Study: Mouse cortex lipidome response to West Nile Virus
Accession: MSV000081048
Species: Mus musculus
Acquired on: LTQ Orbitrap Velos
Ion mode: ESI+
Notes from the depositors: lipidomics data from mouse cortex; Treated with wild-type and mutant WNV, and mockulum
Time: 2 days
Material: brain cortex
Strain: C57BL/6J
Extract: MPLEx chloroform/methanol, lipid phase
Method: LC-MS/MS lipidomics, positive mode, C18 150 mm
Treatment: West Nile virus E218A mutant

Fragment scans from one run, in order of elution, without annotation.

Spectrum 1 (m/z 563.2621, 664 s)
strong (>30%): 503.263 505.369 507.264 519.287 520.301 545.333 546.392 554.578
medium (5-30%): 237.962 284.758 318.201 320.297 323.299 338.385 360.233 363.222 395.353 405.206 418.665 428.731 443.449 449.294 458.344 460.228 478.455 482.194 485.948 499.234 500.401 502.323 516.767 518.315 521.246 542.153 544.629 547.501

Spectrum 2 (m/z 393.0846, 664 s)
strong (>30%): 337.023 393.085
medium (5-30%): 151.015 163.015 175.015 223.099 239.046
weak (<5%): 95.085 98.984 121.100 139.111 141.070 159.080 169.075 181.025 206.073 227.046 243.080 254.982 260.992

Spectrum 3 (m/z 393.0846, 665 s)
strong (>30%): 223.123 336.947 375.311
medium (5-30%): 281.179 376.251
weak (<5%): 113.072 148.970 149.922 151.144 154.994 163.106 206.066 235.210 237.012 238.062 239.203 261.240 276.130 280.293 304.241 319.267 333.011 334.256 335.241 339.319 348.304 349.238 361.185 365.321 384.675

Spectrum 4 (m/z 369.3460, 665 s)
strong (>30%): 327.077
medium (5-30%): 227.047 313.121 328.081 369.348
weak (<5%): 121.881 126.928 149.045 196.197 202.229 343.841

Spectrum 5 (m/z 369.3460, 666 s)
strong (>30%): 313.137 324.139 327.016 351.185 352.195
medium (5-30%): 227.116 241.066 242.261 243.264 278.258 280.257 281.085 287.110 299.218 305.330 306.227 309.267 310.087 311.204 321.162 323.166 325.339 327.977 333.178 342.251
weak (<5%): 121.073 124.002 226.101 253.210 255.284 270.217 283.021 296.154 337.251 339.233 341.294

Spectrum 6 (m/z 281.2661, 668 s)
strong (>30%): 246.195 264.185
medium (5-30%): 245.169 263.184
weak (<5%): 123.124 135.085 138.111 142.170 149.083 150.155 151.168 156.060 157.175 164.144 165.189 170.114 171.131 176.149 179.217 185.174 198.223 199.174 211.233

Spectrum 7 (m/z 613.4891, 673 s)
strong (>30%): 356.999 358.028 527.160
medium (5-30%): 355.134 355.974 528.198 557.233 568.072 580.305 584.260 595.222 596.228
weak (<5%): 261.139 266.710 283.764 293.072 296.259 351.034 365.151 371.285 372.118 373.120 374.174 418.086 470.887 475.403 505.063 508.398 509.243 553.284 555.820 556.442 567.410 577.520 578.542 610.163

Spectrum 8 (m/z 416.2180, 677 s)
strong (>30%): 315.135 371.197
medium (5-30%): 151.111 152.115 233.083 234.087 398.206
weak (<5%): 92.033 121.100 123.857 125.016 128.954 134.104 179.062 206.074 207.056 231.078 232.898 246.218 248.101 249.114 259.073 399.223

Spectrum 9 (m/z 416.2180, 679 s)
strong (>30%): 371.155 398.180
medium (5-30%): 233.046 234.136 397.273 399.133
weak (<5%): 249.137 353.420 354.247 356.235 358.354 400.394

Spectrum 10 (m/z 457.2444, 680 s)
strong (>30%): 439.209
medium (5-30%): 157.103 233.106 249.211 375.010 397.337 399.360 411.332 412.212 421.323 422.242 440.258
weak (<5%): 115.022 221.202 231.182 236.279 309.145 312.147 315.072 319.110 339.154 345.191 359.397 372.023 383.309 386.000 387.191 393.264 394.473 401.127 407.213 412.874 414.010 414.942 423.015 425.351

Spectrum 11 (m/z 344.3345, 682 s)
strong (>30%): 288.071 313.224
medium (5-30%): 95.062 128.952 142.931 175.014 218.073 228.052 247.099 255.232 284.114 287.067 305.085

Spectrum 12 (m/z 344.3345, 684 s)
strong (>30%): 281.257 326.323 327.253
medium (5-30%): 157.189 214.253 240.171 244.110 255.215 263.132 266.255 284.013 287.125 288.109 299.257 309.047 314.181 316.322
weak (<5%): 114.007 123.127 135.026 142.057 168.838 181.078 185.193 188.006 204.186 208.930 238.005 243.179 256.117 270.168 283.179 284.843 296.120 308.194

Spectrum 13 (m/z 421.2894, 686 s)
strong (>30%): 172.076 276.047 376.101
medium (5-30%): 107.064 125.045 135.077 155.023 171.080 187.977 260.096 304.272 403.217
weak (<5%): 111.136 117.115 142.058 153.117 170.073 214.213 305.253 343.294 358.190 363.381 404.247

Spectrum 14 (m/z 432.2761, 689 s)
strong (>30%): 349.150 415.219
medium (5-30%): 205.934 210.056 229.227 318.862 319.973 320.828 321.931 322.906 414.125 432.273
weak (<5%): 140.100 170.008 200.989 208.788 210.859 211.988 223.015 227.107 289.175 293.188 323.902 343.839 350.370 377.136 387.276 397.334 400.238 416.268

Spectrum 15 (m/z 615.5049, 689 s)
strong (>30%): 528.217
medium (5-30%): 510.207 527.214
weak (<5%): 124.938 142.948 198.978 229.979 529.207 585.224

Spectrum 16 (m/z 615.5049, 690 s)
strong (>30%): 528.162
medium (5-30%): 510.229 527.259 585.148 597.343
weak (<5%): 509.232 529.045 598.257

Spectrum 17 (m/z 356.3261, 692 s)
strong (>30%): 311.315 318.182 338.226 339.260
medium (5-30%): 176.146 180.197 230.119 234.940 251.212 255.151 266.278 269.063 293.318 296.262 297.196 298.264 300.117 310.288 313.041 320.302 324.402 327.108 340.075 342.365
weak (<5%): 97.115 154.093 180.983 183.961 199.054 244.106 256.106 266.971 301.206 311.938 321.092 322.375

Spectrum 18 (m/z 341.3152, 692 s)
strong (>30%): 92.981 95.086 109.101 128.954 194.137 219.897 240.212 269.211 270.999 273.160 287.221 324.228

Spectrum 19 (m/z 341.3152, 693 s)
strong (>30%): 278.190 323.248
medium (5-30%): 251.194 269.229 281.232 293.272 296.315 324.271
weak (<5%): 131.138 164.101 209.134 222.193 225.212 233.209 252.103 255.238 261.193 279.109 280.243 285.318 295.209 305.213 306.230 341.313

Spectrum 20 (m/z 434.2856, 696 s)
strong (>30%): 98.984 351.201 417.248
medium (5-30%): 142.023 148.004 170.096 208.069 210.185 293.258 400.220
weak (<5%): 106.996 147.115 154.139 171.149 172.031 172.824 207.074 209.960 210.950 227.212 244.997 258.895 322.033 334.170 350.208 361.756 378.094 416.182 418.455

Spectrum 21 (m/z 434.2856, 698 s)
strong (>30%): 321.837 322.856 351.143 417.215 434.287
medium (5-30%): 147.906 170.024 208.030 210.035 227.218 320.907 323.839 324.772 378.113 416.404 418.322
weak (<5%): 210.894 212.057 212.935 229.267 244.992 275.057 279.993 294.255 298.057 318.987 319.892 340.194 352.207 352.986 371.267 374.159 377.348 378.895 389.420 398.863

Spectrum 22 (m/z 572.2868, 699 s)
strong (>30%): 387.278
medium (5-30%): 385.270 386.288 554.290
weak (<5%): 295.284 313.271 467.383 474.367 553.587 555.332

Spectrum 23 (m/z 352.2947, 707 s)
strong (>30%): 294.250 334.249 335.252
medium (5-30%): 206.959 275.153 280.245 289.152 296.167 317.159 324.131
weak (<5%): 179.134 182.087 187.072 206.120 220.121 222.199 233.144 235.083 236.206 240.075 243.853 267.027 273.275 278.143 281.317 292.084 297.322 298.333 307.228 322.117

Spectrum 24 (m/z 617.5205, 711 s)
strong (>30%): 530.308 554.529 572.893 599.402 600.644 609.008
medium (5-30%): 179.035 320.277 339.251 344.199 363.330 375.092 376.430 395.279 432.281 459.058 461.866 472.211 476.413 501.233 511.180 512.378 527.290 529.229 532.309 532.961 557.305 559.265 564.564 571.912 575.175 581.523 582.653 585.412 590.790 594.165

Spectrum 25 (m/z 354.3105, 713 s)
strong (>30%): 318.171
medium (5-30%): 103.037 267.029 309.380 336.356 337.352
weak (<5%): 171.210 172.114 175.173 234.146 236.240 241.152 269.099 282.265 291.279 294.170 296.123 298.129 319.129

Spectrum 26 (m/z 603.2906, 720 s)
strong (>30%): 269.209 287.229 361.186 585.307
medium (5-30%): 260.935 265.206 316.982 333.061 335.105 441.305 518.194 543.056 545.456 558.213 586.340
weak (<5%): 155.043 203.139 217.996 233.220 247.106 320.385 325.386 371.130 461.015 481.200 503.599 511.407 517.573 547.075 556.396 557.090 559.207 567.314 568.376 580.615 594.366

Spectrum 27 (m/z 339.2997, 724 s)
strong (>30%): 294.286 321.156
medium (5-30%): 167.066 209.169 221.106 253.947 279.088 283.068 303.160 304.309 307.167 311.179 322.114
weak (<5%): 120.916 123.019 128.841 150.999 214.249 237.080 241.268 247.165 261.162 263.100 264.073 267.127 276.205 277.201 284.119

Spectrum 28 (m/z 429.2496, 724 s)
strong (>30%): 98.984
medium (5-30%): 149.045 208.953 341.016 359.028
weak (<5%): 167.055 206.072 225.042 233.081 289.112 371.160 411.219

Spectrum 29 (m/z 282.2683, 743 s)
strong (>30%): 247.156 265.169
medium (5-30%): 245.153 246.163 264.194
weak (<5%): 135.098 136.088 137.035 142.086 143.085 149.164 151.141 153.155 157.130 163.206 165.191 166.126 167.137 170.163 177.085 179.132 180.162 181.125 184.137 185.172 198.209 199.225 212.144 219.180 222.151 223.187 226.135 266.116

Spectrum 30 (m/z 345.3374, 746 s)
strong (>30%): 172.129 282.269 298.243 313.195 327.154
medium (5-30%): 137.163 215.147 217.025 231.211 233.010 256.202 258.124 259.087 271.177 280.286 281.347 283.344 285.091 289.052 309.255 314.769 317.766 328.066 329.402
weak (<5%): 119.042 162.962 199.075 209.014 234.203 236.056 245.138 246.039 288.254 299.125 303.122 310.314

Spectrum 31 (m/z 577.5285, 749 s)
strong (>30%): 467.071 559.378 560.363
medium (5-30%): 135.090 163.198 218.012 227.231 239.226 247.257 265.199 281.164 321.196 376.228 378.213 400.435 436.938 451.940 467.920 477.239 503.279 504.294 515.354 518.177 519.356 520.056 533.256 561.378 565.707
weak (<5%): 266.211 313.270 366.349 418.437 472.239 502.353 534.168 569.119

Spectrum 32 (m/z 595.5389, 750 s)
strong (>30%): 396.179 415.243 494.178 577.246 578.218 586.469
medium (5-30%): 184.076 194.060 207.993 209.038 260.156 282.981 300.161 335.775 367.260 388.663 397.143 416.221 441.430 481.165 489.125 490.254 491.424 493.272 495.019 502.262 508.186 510.160 533.003 535.282 536.340 537.351 549.719 559.881 579.233 587.235

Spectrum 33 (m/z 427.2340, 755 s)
strong (>30%): 101.060 111.044 128.953 129.054 342.237
medium (5-30%): 107.967 340.220
weak (<5%): 97.933 116.053 124.162 138.977 147.065 282.805 343.391 360.234 379.936 397.813

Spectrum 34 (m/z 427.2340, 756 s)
strong (>30%): 269.124
medium (5-30%): 128.915 287.099 342.189 409.083
weak (<5%): 111.038 141.071 251.149 315.363 382.233 410.147

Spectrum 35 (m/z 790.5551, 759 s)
strong (>30%): 605.667
medium (5-30%): 512.972 627.169 758.371 772.644
weak (<5%): 225.771 248.998 359.368 372.193 465.532 481.293 556.497 590.295 591.461 596.162 607.257 635.209 649.648 653.581 663.214 671.288 674.359 678.207 692.666 693.557 696.337 729.727 731.715 734.313 745.970 747.784 748.688 754.823 768.757 773.314 775.136

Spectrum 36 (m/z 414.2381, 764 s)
strong (>30%): 336.215 354.264 358.139 369.130 396.171 397.234 405.794
medium (5-30%): 255.110 256.165 269.209 270.229 285.181 288.340 302.111 313.147 328.776 351.343 352.176 356.205 357.111 370.028 412.264
weak (<5%): 171.124 185.993 225.077 239.285 283.326 301.220 303.141 314.108 322.188 329.985 337.361 376.247 378.397 382.332

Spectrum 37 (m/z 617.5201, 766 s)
strong (>30%): 320.243 581.488 599.500
medium (5-30%): 128.954 286.988 302.231 437.205
weak (<5%): 279.837 338.254 559.450 599.325 602.921 606.210

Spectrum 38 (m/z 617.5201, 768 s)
strong (>30%): 581.469 599.493
medium (5-30%): 320.272 418.195 437.212 512.175 530.306 597.548 600.542
weak (<5%): 195.083 199.008 286.975 290.041 295.245 297.166 302.203 307.000 321.147 346.064 431.186 435.259 463.291 484.235 515.290 516.388 519.342 524.296 552.947 557.593 566.395 571.614 582.497 585.264 587.277 601.294 609.069

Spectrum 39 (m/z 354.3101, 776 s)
strong (>30%): 103.088 175.138 296.282 318.259 336.297 337.167
medium (5-30%): 181.052 190.174 219.171 233.097 235.265 238.105 267.144 280.261 284.133 291.242 295.206 298.219 309.248 319.173 326.359 327.333 340.170
weak (<5%): 126.007 171.190 183.986 208.951 211.260 231.091 254.309 282.304 294.193 301.204 310.126

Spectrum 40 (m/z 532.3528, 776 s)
strong (>30%): 375.171 431.234
medium (5-30%): 487.297 532.354
weak (<5%): 319.109
